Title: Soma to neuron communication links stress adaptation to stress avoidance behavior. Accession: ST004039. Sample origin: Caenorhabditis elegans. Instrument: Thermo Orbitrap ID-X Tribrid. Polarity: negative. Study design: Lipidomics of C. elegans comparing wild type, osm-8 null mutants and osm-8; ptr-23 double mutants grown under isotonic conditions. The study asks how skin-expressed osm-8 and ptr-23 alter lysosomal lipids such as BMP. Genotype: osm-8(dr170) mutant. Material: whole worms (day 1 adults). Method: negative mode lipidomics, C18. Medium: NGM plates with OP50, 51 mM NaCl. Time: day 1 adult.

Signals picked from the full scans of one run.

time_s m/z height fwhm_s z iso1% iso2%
744 476.2578 4.1e4 15 - - -
744 332.1795 4.1e4 20 - - -
744 381.1912 4.0e4 21 - - -
744 323.1861 3.6e4 11 - - -
746 833.5650 1.2e5 17 1 58 -
746 761.5327 1.1e5 12 - - -
746 994.5959 8.9e4 15 1 52 -
746 369.1551 8.0e4 37 - - -
746 376.2054 5.1e4 88 - - -
746 416.2367 5.0e4 105 - - -
746 523.2756 4.1e4 15 - - -
746 331.2124 4.0e4 50 - - -
746 373.2592 3.9e4 29 - - -
747 754.5387 2.0e5 9 1 55 -
747 767.6031 6.6e4 6 - - -
747 286.1376 4.4e4 12 - - -
747 483.3686 4.3e4 12 - - -
747 402.2210 3.5e4 35 - - -
749 734.5122 1.2e5 9 1 53 -
749 894.6215 6.9e4 8 - - -
749 577.2862 5.4e4 210 - - -
749 507.2808 5.2e4 129 - - -
749 427.3425 4.3e4 32 - - -
749 561.2546 4.1e4 9 - - -
749 483.3322 3.8e4 62 - - -
749 439.3059 3.5e4 14 - - -
750 834.5257 7.1e4 6 - - -
750 301.2171 4.7e4 117 - - -
750 607.3332 4.6e4 9 - - -
750 435.1867 3.9e4 29 - - -
752 790.5378 2.1e5 9 1 50 -
752 313.0783 1.3e5 11 - - -
752 869.6087 5.3e4 15 - - -
752 826.5593 5.0e4 8 - - -
752 605.3539 4.5e4 23 - - -
752 327.1082 4.0e4 32 - - -
752 357.2642 3.9e4 33 - - -
752 302.1689 3.8e4 35 - - -
752 607.2967 3.6e4 12 - - -
752 430.2161 3.5e4 18 - - -
753 290.1324 5.3e4 163 - - -
753 446.2109 4.5e4 15 - - -
753 474.2422 3.9e4 17 - - -
753 455.3737 3.7e4 8 - - -
755 443.2470 2.3e5 14 1 21 -
755 808.5487 9.6e4 12 - - -
755 928.5283 8.1e4 9 - - -
755 459.1867 5.1e4 90 - - -
755 547.2389 4.0e4 11 - - -
755 557.2962 4.0e4 47 - - -
755 533.3326 3.9e4 23 - - -
755 827.5180 3.6e4 6 - - -
756 708.5450 6.5e4 9 - - -
756 603.3016 5.6e4 37 - - -
756 478.2374 5.1e4 50 - - -
756 864.6105 5.0e4 6 - - -
756 605.3177 4.9e4 53 - - -
756 270.2154 4.1e4 14 - - -
756 565.2862 4.0e4 69 - - -
756 573.3278 3.9e4 46 - - -
756 339.2173 3.9e4 9 - - -
756 450.1974 3.6e4 8 - - -
758 820.6160 8.2e4 6 1 62 -
758 302.1325 4.3e4 12 - - -
760 798.5641 9.5e4 12 - - -
760 513.3065 4.1e4 37 - - -
760 579.3017 3.6e4 23 - - -
761 659.4886 1.2e5 11 1 51 -
761 822.5256 6.1e4 8 - - -
763 962.6086 1.5e5 11 1 55 -
763 1044.6113 5.0e4 6 - - -
764 786.5642 1.4e5 11 1 38 -
764 720.3544 7.3e4 6 - - -
764 784.5097 3.8e4 9 - - -
764 257.0665 3.8e4 15 - - -
764 448.2266 3.6e4 20 - - -
766 848.5408 8.3e4 9 - - -
767 860.5416 4.5e4 6 - - -
767 299.0060 4.0e4 20 - - -
769 894.6216 6.7e4 9 - - -
769 896.5628 4.6e4 6 - - -
769 762.5645 4.5e4 8 - - -
769 317.9766 4.1e4 24 - - -
770 415.3061 3.8e4 41 - - -
772 722.5123 3.5e4 6 - - -
773 810.5258 2.3e5 11 1 46 -
773 868.6058 1.8e5 11 1 57 -
773 892.5282 6.4e4 9 - - -
773 453.2337 4.7e4 38 - - -
773 454.1924 3.5e4 24 - - -
775 690.5516 2.1e5 8 1 33 -
775 663.5332 7.9e4 8 - - -
775 769.5799 4.6e4 6 - - -
776 305.0229 4.4e4 26 - - -
778 736.5278 6.4e4 8 - - -
778 646.2964 4.1e4 9 - - -
778 357.1187 3.5e4 14 - - -
779 759.5534 2.2e5 11 1 42 -
779 819.6218 1.9e5 11 1 49 -
779 742.5379 9.7e4 11 1 44 -
779 393.1761 4.5e4 47 - - -
781 445.1710 3.6e4 9 - - -
782 938.6090 2.1e5 11 1 55 -
782 784.5112 1.6e5 8 1 41 -
782 273.1706 6.7e4 180 - - -
782 859.5813 5.7e4 8 - - -
782 513.3066 5.1e4 18 - - -
784 780.5536 5.4e4 12 - - -
784 425.2904 5.2e4 82 - - -
784 441.2490 5.2e4 41 - - -
784 270.2518 4.7e4 97 - - -
784 476.2578 4.2e4 14 - - -
784 547.2387 3.7e4 21 - - -
785 413.1813 1.1e5 38 - - -
785 900.5932 8.8e4 18 1 63 -
785 475.2907 7.0e4 29 - - -
785 387.2747 6.9e4 239 - - -
785 358.1948 5.9e4 27 - - -
785 1488.0989 5.4e4 6 - - -
785 474.2858 5.0e4 38 - - -
785 459.2958 4.5e4 30 - - -
785 543.3170 4.1e4 11 - - -
785 478.2373 3.6e4 24 - - -
787 772.5488 2.1e5 11 1 54 -
787 811.5294 8.9e4 11 - - -
787 258.1426 4.8e4 99 - - -
787 281.1029 4.6e4 97 - - -
787 443.3009 4.5e4 79 - - -
787 471.3324 4.5e4 18 - - -
787 383.3162 4.2e4 11 - - -
787 289.9981 4.1e4 38 - - -
787 489.3065 4.0e4 14 - - -
787 362.1898 3.8e4 44 - - -
787 353.3057 3.8e4 20 - - -
787 473.3117 3.7e4 15 - - -
787 389.2540 3.6e4 18 - - -
787 537.3460 3.5e4 24 - - -
788 515.3221 5.9e4 213 - - -
788 453.3582 5.1e4 8 - - -
788 357.2642 5.0e4 53 - - -
788 367.1758 4.6e4 56 - - -
788 405.2489 4.5e4 27 - - -
788 297.0971 4.4e4 85 - - -
788 284.1219 4.4e4 26 - - -
788 469.2072 3.7e4 18 - - -
788 673.5038 3.6e4 9 - - -
788 603.3381 3.6e4 15 - - -
788 505.3015 3.5e4 21 - - -
788 527.2492 3.5e4 11 - - -
790 857.5521 9.6e4 11 - - -
790 343.2486 7.4e4 27 - - -
790 395.3162 7.0e4 35 - - -
790 561.3277 6.1e4 262 - - -
790 495.4775 5.6e4 6 - - -
790 331.2124 4.9e4 33 - - -
790 587.3069 4.7e4 26 - - -
790 545.3327 4.7e4 18 - - -
790 302.1688 4.0e4 40 - - -
790 416.2003 4.0e4 23 - - -
790 427.3425 3.6e4 24 - - -
790 571.3116 3.5e4 9 - - -
790 418.2523 3.4e4 15 - - -
791 531.3171 8.1e4 27 - - -
791 314.0097 6.3e4 27 - - -
791 325.2746 5.6e4 79 - - -
791 371.1342 4.8e4 324 - - -
791 455.3010 4.7e4 18 - - -
791 457.3167 4.4e4 30 - - -
791 497.3479 3.8e4 9 - - -
793 705.3160 1.4e5 18 1 57 20
793 645.2951 8.3e4 24 1 59 -
793 455.3374 5.8e4 50 - - -
793 820.5620 5.7e4 8 - - -
793 409.3319 4.5e4 20 - - -
793 559.3483 4.3e4 32 - - -
793 483.3686 4.2e4 55 - - -
793 392.2004 4.0e4 11 - - -
793 477.3064 4.0e4 24 - - -
793 344.1791 3.5e4 33 - - -
795 718.3140 2.0e5 11 1 35 -
795 847.5804 9.9e4 17 1 56 -
795 766.5382 5.3e4 12 - - -
795 573.3276 5.1e4 32 - - -
795 551.3071 4.1e4 79 - - -
795 513.2701 3.8e4 52 - - -
795 270.2155 3.8e4 11 - - -
796 1008.6118 7.3e4 17 1 75 -
796 490.2735 4.7e4 12 - - -
796 253.1807 4.5e4 88 - - -
796 309.1342 3.9e4 21 - - -
796 523.2758 3.6e4 21 - - -
796 288.1168 3.5e4 11 - - -
798 406.1798 3.7e4 12 - - -
799 859.6501 1.2e5 8 1 64 -
799 822.5257 6.4e4 8 - - -
801 724.5255 1.9e5 23 1 58 -
801 690.5072 1.7e5 9 1 39 -
801 487.3791 5.0e4 11 - - -
802 372.1742 4.1e4 12 - - -
804 774.5645 7.2e4 6 - - -
